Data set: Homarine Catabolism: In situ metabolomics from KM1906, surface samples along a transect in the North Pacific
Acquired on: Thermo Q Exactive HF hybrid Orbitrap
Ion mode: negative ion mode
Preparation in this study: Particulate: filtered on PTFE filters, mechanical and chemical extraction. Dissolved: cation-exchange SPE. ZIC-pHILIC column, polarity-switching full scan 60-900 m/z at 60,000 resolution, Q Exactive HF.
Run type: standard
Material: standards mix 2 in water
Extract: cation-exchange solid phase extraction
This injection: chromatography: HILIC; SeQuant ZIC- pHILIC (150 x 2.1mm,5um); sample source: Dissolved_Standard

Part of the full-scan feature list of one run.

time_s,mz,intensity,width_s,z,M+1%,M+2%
5,112.998,3.1e5,5,-,-,-
5,135.035,1.8e5,8,-,-,-
5,185.010,1.6e5,15,-,-,-
5,199.170,4.2e5,16,-,-,-
5,112.984,3.8e5,8,-,-,-
5,101.023,3.7e5,5,-,-,-
5,248.080,2.5e5,5,-,-,-
5,129.055,2.2e5,6,-,-,-
6,185.154,3.5e5,7,-,-,-
6,158.126,1.6e5,12,-,-,-
6,254.013,1.1e5,18,-,-,-
8,100.985,3.5e5,13,-,-,-
8,122.967,1.5e5,11,-,-,-
8,116.958,1.3e5,6,-,-,-
8,313.931,9.8e4,12,-,-,-
8,143.034,8.4e4,6,-,-,-
8,130.991,3.3e5,4,-,-,-
8,118.917,2.3e5,19,-,-,-
10,227.138,1.3e5,8,-,-,-
11,117.091,2.4e5,75,-,-,-
11,78.966,1.2e5,45,-,-,-
11,283.638,8.5e4,125,-,-,-
13,326.188,7.2e4,15,-,-,-
14,337.331,7.5e4,8,-,-,-
14,141.937,6.1e4,6,-,-,-
15,216.853,1.7e5,11,-,-,-
15,227.134,1.2e5,12,-,-,-
15,118.932,9.3e4,11,-,-,-
16,91.021,4.0e5,61,-,-,-
16,130.930,1.1e5,18,-,-,-
16,253.217,5.8e4,22,-,-,-
18,215.083,6.9e4,15,-,-,-
19,350.861,9.9e4,56,-,-,-
19,145.086,8.8e4,21,-,-,-
19,61.017,7.4e4,10,-,-,-
19,123.937,6.9e4,36,-,-,-
19,316.890,6.0e4,9,-,-,-
20,221.154,7.3e4,31,-,-,-
20,95.975,6.0e4,8,-,-,-
21,96.976,3.3e5,6,-,-,-
22,100.985,2.3e5,38,-,-,-
23,227.129,1.1e5,4,-,-,-
23,138.910,9.1e4,23,-,-,-
23,92.024,8.1e4,15,-,-,-
23,145.050,7.0e4,6,-,-,-
24,96.976,2.9e5,5,-,-,-
24,273.883,1.8e5,23,-,-,-
25,109.941,1.7e5,106,-,-,-
25,203.092,7.6e4,8,-,-,-
25,138.940,6.9e4,37,-,-,-
25,282.252,5.6e4,7,-,-,-
26,165.040,1.1e5,22,-,-,-
26,93.044,9.9e4,32,-,-,-
26,157.019,6.1e4,8,-,-,-
27,212.019,1.5e5,8,-,-,-
27,144.110,5.6e4,8,-,-,-
28,159.011,8.2e4,35,-,-,-
28,111.019,6.3e4,12,-,-,-
28,297.243,5.7e4,9,-,-,-
28,139.937,1.8e5,43,-,-,-
28,162.959,5.8e4,11,-,-,-
28,312.172,5.2e4,10,-,-,-
29,227.128,9.9e4,7,-,-,-
29,128.034,6.1e4,36,-,-,-
30,96.976,2.9e5,6,-,-,-
32,173.957,6.0e4,7,-,-,-
34,196.910,6.6e4,6,-,-,-
34,93.017,5.3e4,16,-,-,-
35,102.063,5.3e4,16,-,-,-
38,107.035,3.3e5,8,-,-,-
38,132.056,2.0e5,10,-,-,-
38,146.024,8.8e4,54,-,-,-
38,265.148,6.2e4,45,-,-,-
38,157.050,5.5e4,9,-,-,-
39,83.024,4.3e5,6,-,-,-
39,96.976,3.4e5,22,-,-,-
39,109.040,3.1e5,5,-,-,-
39,91.029,2.5e5,16,-,-,-
39,82.040,2.0e5,16,-,-,-
39,92.024,1.7e5,12,-,-,-
39,163.061,9.4e4,7,-,-,-
39,227.120,9.0e4,13,-,-,-
39,95.024,8.8e4,10,-,-,-
39,298.914,8.2e4,55,-,-,-
39,131.035,7.6e4,6,-,-,-
39,116.959,7.5e4,21,-,-,-
41,189.077,6.0e4,5,-,-,-
41,143.915,5.3e4,23,-,-,-
42,203.869,7.5e4,7,-,-,-
43,63.999,1.2e5,122,-,-,-
43,201.113,7.9e4,48,-,-,-
43,312.172,6.7e4,49,-,-,-
43,122.071,5.6e4,11,-,-,-
44,109.040,3.5e5,4,-,-,-
44,65.013,2.1e5,10,-,-,-
44,123.901,1.6e5,42,-,-,-
44,68.013,1.3e5,28,-,-,-
44,249.977,1.1e5,88,-,-,-
44,66.009,8.7e4,13,-,-,-
44,134.035,8.0e4,20,-,-,-
44,148.051,7.0e4,7,-,-,-
44,122.034,5.6e4,8,-,-,-
45,198.954,9.5e4,57,-,-,-
45,72.008,8.2e4,28,-,-,-
45,227.115,8.2e4,16,-,-,-
45,257.239,6.8e4,10,-,-,-
45,94.029,5.3e4,6,-,-,-
45,127.075,5.8e4,24,-,-,-
45,282.252,5.5e4,11,-,-,-
47,212.018,1.4e5,32,-,-,-
47,77.968,1.3e5,43,-,-,-
47,145.051,1.2e5,13,-,-,-
47,274.881,7.5e4,15,-,-,-
47,144.110,6.6e4,12,-,-,-
47,61.017,9.4e4,8,-,-,-
47,238.127,7.2e4,15,-,-,-
47,173.081,5.6e4,18,-,-,-
48,159.066,6.3e4,20,-,-,-
48,65.997,6.2e4,10,-,-,-
49,313.931,7.5e4,37,-,-,-
50,99.044,8.3e4,39,-,-,-
50,205.867,7.3e4,24,-,-,-
50,100.039,7.0e4,22,-,-,-
51,292.192,9.0e4,33,-,-,-
51,194.939,7.4e4,22,-,-,-
53,61.001,2.7e5,73,-,-,-
53,212.131,1.3e5,30,-,-,-
53,188.939,6.7e4,42,-,-,-
54,61.001,2.3e5,13,-,-,-
55,92.049,2.7e5,76,-,-,-
55,206.163,1.1e5,60,-,-,-
55,253.217,7.0e4,24,-,-,-
56,265.157,6.1e4,40,-,-,-
56,95.024,5.6e4,7,-,-,-
56,271.228,5.4e4,12,-,-,-
57,123.901,1.8e5,10,-,-,-
58,96.976,3.0e5,8,-,-,-
59,227.111,8.6e4,12,-,-,-
59,184.937,6.0e4,15,-,-,-
59,93.017,5.2e4,7,-,-,-
61,158.016,6.2e4,10,-,-,-
62,187.133,7.7e4,31,-,-,-
63,127.896,5.2e4,6,-,-,-
63,107.035,1.9e5,6,-,-,-
63,88.039,6.8e4,18,-,-,-
63,121.051,6.6e4,16,-,-,-
63,257.239,6.5e4,9,-,-,-
63,107.043,6.0e4,10,-,-,-
64,80.916,7.5e4,32,-,-,-
66,154.947,2.0e5,100,-,-,-
66,205.867,5.9e4,14,-,-,-
68,61.017,8.6e4,23,-,-,-
68,203.128,5.6e4,5,-,-,-
69,96.976,3.0e5,11,-,-,-
69,212.134,9.8e4,8,-,-,-
69,145.086,7.9e4,32,-,-,-
69,184.937,7.1e4,6,-,-,-
69,72.008,6.4e4,32,-,-,-
70,145.051,9.3e4,31,-,-,-
70,163.061,5.4e4,17,-,-,-
71,91.029,1.5e5,7,-,-,-
71,232.924,7.7e4,75,-,-,-
72,126.904,1.3e5,87,-,-,-
72,82.029,1.1e5,24,-,-,-
72,65.997,8.4e4,19,-,-,-
72,146.965,6.5e4,31,-,-,-
73,203.869,9.9e4,35,-,-,-
73,326.188,7.4e4,33,-,-,-
74,91.021,3.5e5,33,-,-,-
74,212.131,1.1e5,8,-,-,-
74,144.110,7.1e4,16,-,-,-
74,201.149,6.3e4,9,-,-,-
77,96.976,3.2e5,5,-,-,-
78,173.081,6.7e4,25,-,-,-
78,88.039,5.3e4,7,-,-,-
79,336.899,7.0e4,24,-,-,-
79,162.959,6.5e4,47,-,-,-
80,194.939,5.8e4,12,-,-,-
80,185.118,5.4e4,13,-,-,-
81,283.630,6.5e4,88,-,-,-
82,109.040,2.2e5,21,-,-,-
82,123.055,1.1e5,26,-,-,-
82,134.035,8.3e4,17,-,-,-
82,95.024,6.5e4,17,-,-,-
82,188.093,5.3e4,10,-,-,-
83,99.044,8.9e4,21,-,-,-
83,68.024,5.8e4,7,-,-,-
84,265.148,1.1e5,14,-,-,-
84,184.937,7.7e4,9,-,-,-
84,435.958,7.5e4,8,-,-,-
84,143.034,7.1e4,15,-,-,-
84,94.029,6.4e4,7,-,-,-
84,127.075,5.9e4,24,-,-,-
84,188.939,5.4e4,13,-,-,-
85,227.104,9.0e4,22,-,-,-
85,63.961,6.4e4,16,-,-,-
86,298.914,6.3e4,19,-,-,-
86,128.034,6.3e4,41,-,-,-
87,447.134,2.1e5,12,-,-,-
87,212.018,1.5e5,16,-,-,-
